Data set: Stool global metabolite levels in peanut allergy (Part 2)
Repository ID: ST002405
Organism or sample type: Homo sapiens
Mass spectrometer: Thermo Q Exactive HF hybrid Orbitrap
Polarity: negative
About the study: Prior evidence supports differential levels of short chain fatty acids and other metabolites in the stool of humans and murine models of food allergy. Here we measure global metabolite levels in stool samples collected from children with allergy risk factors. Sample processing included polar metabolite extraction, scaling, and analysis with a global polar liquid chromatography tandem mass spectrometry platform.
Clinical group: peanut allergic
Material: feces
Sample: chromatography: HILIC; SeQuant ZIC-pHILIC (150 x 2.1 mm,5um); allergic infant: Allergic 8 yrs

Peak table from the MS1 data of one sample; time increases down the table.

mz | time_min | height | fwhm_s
231.0877 | 6.69 | 4.2e4 | 22
142.0503 | 6.71 | 2.3e5 | 43
99.0078 | 6.71 | 5.1e4 | 32
259.1186 | 6.76 | 1.3e5 | 73
160.0399 | 6.76 | 8.9e4 | 20
96.9689 | 6.76 | 5.9e4 | 20
176.0572 | 6.78 | 1.1e5 | 19
144.0298 | 6.78 | 6.6e4 | 7
218.1037 | 6.78 | 6.4e4 | 20
147.0293 | 6.78 | 5.8e4 | 22
173.0926 | 6.80 | 4.7e4 | 26
103.0391 | 6.83 | 2.6e5 | 15
245.0929 | 6.83 | 1.3e5 | 16
200.0923 | 6.83 | 1.1e5 | 41
144.1024 | 6.83 | 6.5e4 | 18
147.0295 | 6.83 | 5.7e4 | 17
169.0615 | 6.83 | 5.1e4 | 8
311.1348 | 6.85 | 2.7e5 | 23
317.1505 | 6.85 | 1.3e5 | 39
137.0792 | 6.85 | 9.5e4 | 10
125.0349 | 6.85 | 8.7e4 | 24
143.0343 | 6.85 | 6.6e4 | 29
164.0477 | 6.85 | 4.3e4 | 14
215.0229 | 6.88 | 1.8e5 | 16
175.0971 | 6.88 | 6.8e4 | 23
138.0550 | 6.88 | 6.3e4 | 10
115.0393 | 6.88 | 4.8e4 | 9
159.0829 | 6.88 | 4.4e4 | 22
134.0652 | 6.88 | 4.4e4 | 17
115.0757 | 6.91 | 1.0e5 | 19
214.0722 | 6.91 | 6.8e4 | 13
249.0976 | 6.91 | 6.6e4 | 9
241.0825 | 6.91 | 5.0e4 | 28
252.0877 | 6.91 | 4.3e4 | 32
306.0578 | 6.93 | 1.9e5 | 17
216.0874 | 6.93 | 1.3e5 | 39
143.1071 | 6.93 | 1.1e5 | 56
204.0298 | 6.93 | 9.4e4 | 21
130.0866 | 6.93 | 9.4e4 | 17
181.0612 | 6.93 | 4.4e4 | 11
206.0489 | 6.93 | 4.2e4 | 21
162.0767 | 6.96 | 1.4e5 | 24
138.0555 | 6.96 | 6.2e4 | 29
202.1079 | 6.96 | 5.6e4 | 14
374.1301 | 6.96 | 4.2e4 | 20
188.0559 | 6.99 | 1.3e5 | 25
164.0351 | 6.99 | 1.3e5 | 11
455.2649 | 6.99 | 8.7e4 | 61
459.2082 | 6.99 | 6.3e4 | 21
175.1020 | 6.99 | 5.6e4 | 25
273.0881 | 6.99 | 5.3e4 | 28
170.0943 | 6.99 | 4.6e4 | 28
114.9354 | 6.99 | 4.3e4 | 29
164.1083 | 7.02 | 2.4e5 | 10
216.0333 | 7.02 | 2.1e5 | 16
97.0285 | 7.02 | 1.6e5 | 21
220.1340 | 7.02 | 1.1e5 | 29
249.0978 | 7.02 | 1.0e5 | 13
165.0409 | 7.02 | 8.5e4 | 19
175.0608 | 7.02 | 7.7e4 | 36
145.7512 | 7.02 | 7.7e4 | 23
238.0723 | 7.02 | 7.3e4 | 13
151.4173 | 7.02 | 6.6e4 | 19
253.0384 | 7.02 | 6.3e4 | 16
245.0777 | 7.02 | 5.9e4 | 16
177.0764 | 7.02 | 5.6e4 | 25
260.1140 | 7.02 | 5.4e4 | 37
276.7811 | 7.02 | 5.2e4 | 31
134.0652 | 7.02 | 5.0e4 | 20
72.9920 | 7.02 | 4.9e4 | 56
215.1032 | 7.02 | 4.7e4 | 33
143.0344 | 7.02 | 4.7e4 | 30
383.1204 | 7.02 | 4.5e4 | 15
299.1135 | 7.04 | 1.2e5 | 22
259.0824 | 7.04 | 1.2e5 | 22
174.0767 | 7.04 | 1.1e5 | 56
324.0230 | 7.04 | 8.6e4 | 21
147.0447 | 7.04 | 8.5e4 | 14
225.0879 | 7.04 | 8.0e4 | 37
129.0550 | 7.04 | 7.9e4 | 18
150.4106 | 7.04 | 6.5e4 | 29
137.0793 | 7.04 | 5.9e4 | 18
173.0944 | 7.04 | 5.7e4 | 14
201.0765 | 7.04 | 5.5e4 | 29
139.0207 | 7.04 | 5.3e4 | 19
231.0984 | 7.04 | 5.0e4 | 26
256.0827 | 7.04 | 5.0e4 | 38
273.0980 | 7.04 | 4.8e4 | 32
272.1138 | 7.04 | 4.7e4 | 25
165.0682 | 7.04 | 4.5e4 | 8
171.0838 | 7.04 | 4.2e4 | 10
203.1033 | 7.07 | 1.7e5 | 21
147.0444 | 7.07 | 1.1e5 | 11
159.0294 | 7.07 | 1.1e5 | 25
232.1187 | 7.07 | 7.8e4 | 22
244.0825 | 7.07 | 7.5e4 | 30
150.4110 | 7.07 | 7.4e4 | 27
131.0707 | 7.07 | 7.2e4 | 38
142.4108 | 7.07 | 6.8e4 | 16
190.0717 | 7.07 | 5.6e4 | 33
171.0658 | 7.07 | 5.3e4 | 53
171.0294 | 7.07 | 5.2e4 | 19
155.0827 | 7.07 | 5.1e4 | 8
228.1370 | 7.07 | 4.7e4 | 13
322.1772 | 7.07 | 4.5e4 | 18
194.0453 | 7.07 | 4.3e4 | 23
98.0237 | 7.07 | 4.3e4 | 42
179.0458 | 7.07 | 4.3e4 | 30
254.0668 | 7.09 | 2.5e5 | 18
215.0558 | 7.09 | 2.1e5 | 34
164.1096 | 7.09 | 1.9e5 | 21
93.0335 | 7.09 | 1.8e5 | 115
164.0343 | 7.09 | 1.8e5 | 19
263.1399 | 7.09 | 1.7e5 | 18
212.0560 | 7.09 | 1.2e5 | 20
115.0756 | 7.09 | 1.0e5 | 11
145.0793 | 7.09 | 7.7e4 | 33
196.0471 | 7.09 | 7.3e4 | 16
170.0453 | 7.09 | 7.3e4 | 27
128.0345 | 7.09 | 6.0e4 | 14
135.0443 | 7.09 | 5.9e4 | 33
203.0920 | 7.09 | 5.0e4 | 30
247.0820 | 7.09 | 4.8e4 | 42
231.0871 | 7.09 | 4.4e4 | 97
172.0610 | 7.12 | 2.7e5 | 23
248.1139 | 7.12 | 1.7e5 | 17
121.0287 | 7.12 | 1.3e5 | 53
214.0717 | 7.12 | 1.1e5 | 32
361.1142 | 7.12 | 1.1e5 | 24
269.1393 | 7.12 | 9.7e4 | 67
158.0454 | 7.12 | 9.6e4 | 29
125.0349 | 7.12 | 8.6e4 | 13
174.0403 | 7.12 | 7.8e4 | 48
203.0558 | 7.12 | 7.6e4 | 36
115.0393 | 7.12 | 6.6e4 | 45
227.0670 | 7.12 | 6.6e4 | 26
263.1576 | 7.12 | 5.6e4 | 25
228.0874 | 7.12 | 5.5e4 | 70
249.0613 | 7.12 | 5.4e4 | 23
531.2296 | 7.12 | 5.0e4 | 18
219.0132 | 7.12 | 5.0e4 | 17
219.0870 | 7.12 | 4.8e4 | 34
201.0401 | 7.12 | 4.8e4 | 34
252.0334 | 7.12 | 4.8e4 | 14
99.0079 | 7.12 | 4.5e4 | 31
457.2807 | 7.12 | 4.3e4 | 54
230.0667 | 7.12 | 4.2e4 | 20
154.0617 | 7.12 | 4.2e4 | 24
261.0615 | 7.12 | 4.1e4 | 42
157.0126 | 7.15 | 1.5e5 | 19
233.0664 | 7.15 | 1.4e5 | 89
181.0614 | 7.15 | 9.0e4 | 28
212.1039 | 7.15 | 8.8e4 | 40
101.0235 | 7.15 | 8.8e4 | 26
253.0829 | 7.15 | 8.6e4 | 19
151.7547 | 7.15 | 7.0e4 | 17
240.1367 | 7.15 | 6.6e4 | 49
415.6758 | 7.15 | 6.2e4 | 26
95.9791 | 7.15 | 5.8e4 | 36
140.9677 | 7.15 | 5.0e4 | 10
90.9702 | 7.15 | 4.7e4 | 39
141.0551 | 7.15 | 4.4e4 | 37
96.9764 | 7.15 | 4.2e4 | 19
117.0549 | 7.17 | 1.7e5 | 22
121.5591 | 7.17 | 1.5e5 | 14
89.0079 | 7.17 | 9.1e4 | 13
193.1077 | 7.17 | 8.1e4 | 18
136.0276 | 7.17 | 4.1e4 | 15
115.0756 | 7.20 | 8.2e4 | 7
135.0017 | 7.20 | 6.3e4 | 15
162.0770 | 7.20 | 6.3e4 | 7
191.0191 | 7.20 | 6.1e4 | 16
285.1171 | 7.20 | 6.1e4 | 22
92.0207 | 7.20 | 4.5e4 | 50
240.0993 | 7.20 | 4.4e4 | 12
263.1582 | 7.20 | 4.3e4 | 19
200.0561 | 7.22 | 2.0e5 | 26
91.0544 | 7.22 | 9.1e4 | 8
135.0585 | 7.22 | 6.1e4 | 19
318.1583 | 7.22 | 5.5e4 | 26
140.9680 | 7.22 | 4.7e4 | 5
103.9980 | 7.22 | 4.3e4 | 20
264.1241 | 7.24 | 2.0e5 | 22
151.7547 | 7.24 | 6.2e4 | 20
154.0869 | 7.24 | 5.9e4 | 47
95.9792 | 7.24 | 5.4e4 | 31
160.4268 | 7.24 | 5.4e4 | 14
217.0719 | 7.24 | 5.4e4 | 11
88.0394 | 7.24 | 4.6e4 | 68
153.0299 | 7.24 | 4.5e4 | 12
87.0079 | 7.24 | 4.4e4 | 11
255.0873 | 7.24 | 4.3e4 | 32
251.0772 | 7.26 | 2.1e5 | 20
235.0821 | 7.26 | 1.9e5 | 74
209.0927 | 7.26 | 6.9e4 | 21
121.5591 | 7.26 | 6.6e4 | 6
183.0768 | 7.26 | 5.4e4 | 17
321.0825 | 7.26 | 4.8e4 | 26
193.0173 | 7.29 | 9.9e4 | 17
190.0173 | 7.29 | 4.6e4 | 11
